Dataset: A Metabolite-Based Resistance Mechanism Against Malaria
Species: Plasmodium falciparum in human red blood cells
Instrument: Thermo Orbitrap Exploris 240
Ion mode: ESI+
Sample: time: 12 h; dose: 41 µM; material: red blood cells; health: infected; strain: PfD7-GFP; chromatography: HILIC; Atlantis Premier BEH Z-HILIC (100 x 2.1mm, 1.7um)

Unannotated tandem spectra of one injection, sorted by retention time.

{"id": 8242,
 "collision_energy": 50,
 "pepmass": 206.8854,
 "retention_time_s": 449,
 "peakList": {"122.9248": 100, "114.3580": 41, "90.9556": 37, "115.3099": 35, "49.2159": 34, "69.7461": 34, "82.4491": 33, "52.1476": 33, "60.5754": 33}}

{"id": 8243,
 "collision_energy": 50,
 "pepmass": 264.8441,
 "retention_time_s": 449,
 "peakList": {"149.1356": 100, "122.0720": 91, "81.6268": 85}}

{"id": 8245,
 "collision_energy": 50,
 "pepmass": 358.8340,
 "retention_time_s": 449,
 "peakList": {"122.9241": 100, "141.1489": 78, "267.9898": 75, "156.0842": 63}}

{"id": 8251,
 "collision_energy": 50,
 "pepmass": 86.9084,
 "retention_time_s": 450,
 "peakList": {"86.9085": 100, "57.9862": 5, "45.2165": 5, "82.4995": 4, "75.7813": 4, "70.1350": 4, "74.4047": 4, "43.1976": 4, "60.7529": 4}}

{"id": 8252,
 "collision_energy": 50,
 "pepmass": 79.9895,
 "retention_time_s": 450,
 "peakList": {"56.2275": 100}}

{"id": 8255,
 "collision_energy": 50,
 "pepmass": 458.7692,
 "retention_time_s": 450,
 "peakList": {"122.9244": 100, "206.8855": 15, "58.2164": 11, "53.2147": 10, "98.1686": 10, "282.5304": 9}}

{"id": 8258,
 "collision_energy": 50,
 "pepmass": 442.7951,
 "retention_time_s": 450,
 "peakList": {"122.9247": 100, "184.1875": 39, "63.9966": 38, "132.1181": 30}}

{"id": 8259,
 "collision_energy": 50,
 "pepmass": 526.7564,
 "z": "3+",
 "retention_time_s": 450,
 "peakList": {"206.8851": 100, "434.2045": 74, "356.7471": 69}}

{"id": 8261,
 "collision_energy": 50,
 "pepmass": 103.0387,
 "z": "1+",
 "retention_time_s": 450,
 "peakList": {"86.0965": 100, "88.2308": 48, "87.7058": 45, "81.3909": 43, "58.0109": 42, "61.1705": 40}}

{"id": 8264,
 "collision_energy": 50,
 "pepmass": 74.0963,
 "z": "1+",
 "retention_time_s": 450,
 "peakList": {"74.0963": 100, "46.0650": 11}}

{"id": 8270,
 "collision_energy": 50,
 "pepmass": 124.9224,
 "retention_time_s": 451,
 "peakList": {"40.9612": 100, "65.9967": 8}}

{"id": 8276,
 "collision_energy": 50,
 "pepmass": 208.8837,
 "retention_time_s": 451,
 "peakList": {"119.2141": 100, "67.4337": 91}}

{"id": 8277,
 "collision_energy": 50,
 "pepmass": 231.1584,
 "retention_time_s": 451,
 "peakList": {"231.1593": 100, "70.0652": 33, "144.0914": 22, "147.8834": 12}}

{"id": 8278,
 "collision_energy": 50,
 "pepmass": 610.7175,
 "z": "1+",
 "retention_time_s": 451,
 "peakList": {"122.9250": 100, "291.9166": 75, "139.0446": 71}}

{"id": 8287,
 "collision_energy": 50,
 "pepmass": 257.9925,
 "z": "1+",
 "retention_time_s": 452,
 "peakList": {"228.4301": 100, "139.2195": 89, "96.2067": 87, "90.7326": 82, "180.9091": 82, "142.6600": 79, "69.9272": 76}}

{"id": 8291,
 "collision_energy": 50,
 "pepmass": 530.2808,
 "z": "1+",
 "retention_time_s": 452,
 "peakList": {"110.0713": 100, "220.1078": 50, "522.1723": 34, "175.1730": 32}}

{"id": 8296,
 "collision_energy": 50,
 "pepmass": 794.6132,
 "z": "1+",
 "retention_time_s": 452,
 "peakList": {"122.9242": 100, "206.8861": 73, "290.8475": 27, "390.6668": 10, "382.1893": 9, "348.3032": 9, "174.1278": 9}}

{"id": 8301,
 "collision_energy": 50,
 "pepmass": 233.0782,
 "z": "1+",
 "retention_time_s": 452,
 "peakList": {"73.9843": 100, "50.5741": 90, "116.1996": 90, "76.2232": 90, "79.4087": 88}}

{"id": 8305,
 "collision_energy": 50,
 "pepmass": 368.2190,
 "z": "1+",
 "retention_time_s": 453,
 "peakList": {"352.6676": 100, "163.3097": 99, "209.4589": 92, "51.9605": 80}}

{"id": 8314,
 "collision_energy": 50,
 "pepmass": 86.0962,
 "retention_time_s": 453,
 "peakList": {"86.0965": 100, "44.0496": 68}}

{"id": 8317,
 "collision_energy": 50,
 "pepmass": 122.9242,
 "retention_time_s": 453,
 "peakList": {"76.0944": 100, "122.9244": 80, "80.0497": 36, "95.0492": 24, "94.9294": 16}}

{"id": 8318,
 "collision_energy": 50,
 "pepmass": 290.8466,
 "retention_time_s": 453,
 "peakList": {"122.9244": 100}}

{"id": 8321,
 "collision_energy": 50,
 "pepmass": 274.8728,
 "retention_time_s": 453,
 "peakList": {"122.9248": 100, "62.1701": 61, "62.0863": 50, "144.4811": 50, "223.7009": 49}}

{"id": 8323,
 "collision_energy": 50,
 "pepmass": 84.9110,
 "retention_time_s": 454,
 "peakList": {"84.9111": 100, "40.6693": 8, "49.4584": 7, "40.4536": 7}}

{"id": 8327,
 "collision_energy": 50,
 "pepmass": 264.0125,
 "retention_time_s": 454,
 "peakList": {"228.4325": 100, "83.0014": 86, "85.5559": 74, "71.6434": 74, "74.3295": 70, "172.4406": 69, "72.7803": 67, "169.9618": 66, "69.7994": 59}}

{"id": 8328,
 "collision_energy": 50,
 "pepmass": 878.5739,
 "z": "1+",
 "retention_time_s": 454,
 "peakList": {"122.9243": 100, "206.8857": 56, "290.8475": 33, "99.9578": 8, "539.1345": 7}}

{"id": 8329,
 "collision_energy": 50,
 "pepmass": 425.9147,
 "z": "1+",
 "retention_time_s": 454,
 "peakList": {"176.9095": 100, "55.2914": 96, "126.1846": 89, "90.9388": 89, "61.1457": 89, "75.8387": 87, "90.2016": 85, "91.0965": 85}}

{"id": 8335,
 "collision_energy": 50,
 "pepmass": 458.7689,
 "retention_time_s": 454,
 "peakList": {"122.9243": 100, "206.8853": 19}}

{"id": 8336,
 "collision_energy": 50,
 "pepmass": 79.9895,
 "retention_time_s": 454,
 "peakList": {"68.3340": 100, "53.5837": 92}}

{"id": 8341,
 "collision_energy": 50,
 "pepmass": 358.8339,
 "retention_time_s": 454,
 "peakList": {"94.3188": 100, "247.1865": 92, "109.4985": 92, "233.3720": 91, "140.0466": 91, "115.7795": 84, "102.2460": 84, "52.8882": 82}}

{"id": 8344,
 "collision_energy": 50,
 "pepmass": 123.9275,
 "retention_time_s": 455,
 "peakList": {"60.4859": 100, "44.0343": 99, "45.8345": 92, "77.2184": 92, "47.3623": 89}}

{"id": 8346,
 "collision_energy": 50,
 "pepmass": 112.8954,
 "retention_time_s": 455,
 "peakList": {"70.0651": 100, "96.0806": 97, "112.8962": 58, "98.9961": 25}}

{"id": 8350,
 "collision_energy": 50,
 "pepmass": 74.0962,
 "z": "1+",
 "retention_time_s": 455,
 "peakList": {"74.0963": 100, "46.0650": 11}}

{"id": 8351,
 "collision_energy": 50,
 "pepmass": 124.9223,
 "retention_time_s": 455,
 "peakList": {"40.9612": 100}}

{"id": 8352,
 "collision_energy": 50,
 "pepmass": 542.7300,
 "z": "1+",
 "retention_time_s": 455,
 "peakList": {"122.9243": 100, "206.8857": 48}}

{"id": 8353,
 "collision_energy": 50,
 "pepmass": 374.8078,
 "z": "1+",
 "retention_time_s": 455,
 "peakList": {"122.9245": 100, "114.4634": 9, "186.0245": 9, "72.4381": 9, "167.6045": 9, "86.4058": 9, "71.9871": 8, "79.7246": 8, "87.1346": 8, "62.5224": 8}}

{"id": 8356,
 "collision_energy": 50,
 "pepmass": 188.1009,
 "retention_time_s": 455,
 "peakList": {"142.0958": 100, "125.0697": 42, "129.0643": 42, "97.0744": 40, "178.1548": 15}}

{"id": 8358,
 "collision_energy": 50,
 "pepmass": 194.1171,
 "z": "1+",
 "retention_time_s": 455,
 "peakList": {"135.0441": 100, "194.1182": 55, "58.0651": 39, "45.9726": 19}}

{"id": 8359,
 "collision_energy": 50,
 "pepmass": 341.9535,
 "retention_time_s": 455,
 "peakList": {"108.5245": 100, "61.4463": 100, "83.2382": 99, "66.6699": 97, "143.8480": 95, "57.8499": 94, "53.0328": 90, "141.8658": 88}}

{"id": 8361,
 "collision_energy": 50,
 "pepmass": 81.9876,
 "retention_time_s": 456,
 "peakList": {"40.9612": 100, "46.6870": 11, "48.9521": 10}}

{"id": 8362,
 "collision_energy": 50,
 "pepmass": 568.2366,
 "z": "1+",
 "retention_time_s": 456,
 "peakList": {"462.2698": 100, "93.9448": 89, "310.0708": 88, "69.1029": 87, "287.7135": 79}}

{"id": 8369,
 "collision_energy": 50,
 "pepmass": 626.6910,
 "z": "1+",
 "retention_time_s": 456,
 "peakList": {"122.9244": 100, "206.8856": 66, "290.8474": 12, "168.3053": 5, "473.6128": 4, "107.3844": 4}}

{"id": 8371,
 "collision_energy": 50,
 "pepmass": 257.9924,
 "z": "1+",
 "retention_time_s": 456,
 "peakList": {"122.8627": 100, "95.3603": 85, "50.0652": 78, "177.2077": 74, "56.1932": 73, "63.2395": 64}}

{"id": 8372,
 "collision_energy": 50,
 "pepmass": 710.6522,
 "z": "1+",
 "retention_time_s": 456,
 "peakList": {"122.9243": 100, "206.8855": 51, "290.8477": 18, "150.9412": 6, "123.8319": 5, "112.8991": 4}}

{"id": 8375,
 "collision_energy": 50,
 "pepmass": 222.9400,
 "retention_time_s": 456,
 "peakList": {"67.7488": 100, "62.3566": 89, "55.0172": 83, "83.4584": 82, "79.4401": 81}}

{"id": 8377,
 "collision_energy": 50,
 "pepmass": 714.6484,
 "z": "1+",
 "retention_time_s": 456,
 "peakList": {"122.9247": 100, "124.9229": 91, "351.2538": 53, "208.8841": 52, "206.8848": 45, "266.3322": 40}}

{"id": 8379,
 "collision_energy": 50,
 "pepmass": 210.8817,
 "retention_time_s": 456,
 "peakList": {"94.1672": 100, "106.7289": 85, "47.5058": 76, "124.9233": 74, "132.6886": 74}}

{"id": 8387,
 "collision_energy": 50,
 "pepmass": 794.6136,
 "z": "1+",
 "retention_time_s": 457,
 "peakList": {"122.9244": 100, "206.8856": 73, "290.8463": 31, "719.9113": 5}}

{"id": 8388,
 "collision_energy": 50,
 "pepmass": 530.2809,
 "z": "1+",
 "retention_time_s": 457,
 "peakList": {"110.0714": 100, "220.1070": 41, "180.1038": 40, "216.1236": 34, "461.9081": 31, "350.9644": 29, "496.0811": 28, "174.0190": 27, "150.9597": 26}}

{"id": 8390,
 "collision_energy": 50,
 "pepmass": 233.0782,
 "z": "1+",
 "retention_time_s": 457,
 "peakList": {"120.8506": 100, "166.3997": 99, "157.1188": 97, "87.9523": 84, "126.7633": 83}}

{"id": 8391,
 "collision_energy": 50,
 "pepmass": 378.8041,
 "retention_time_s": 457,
 "peakList": {"115.2352": 100, "80.4886": 98, "312.3868": 93, "58.0511": 82, "85.5105": 82, "86.4010": 80, "73.7134": 78}}
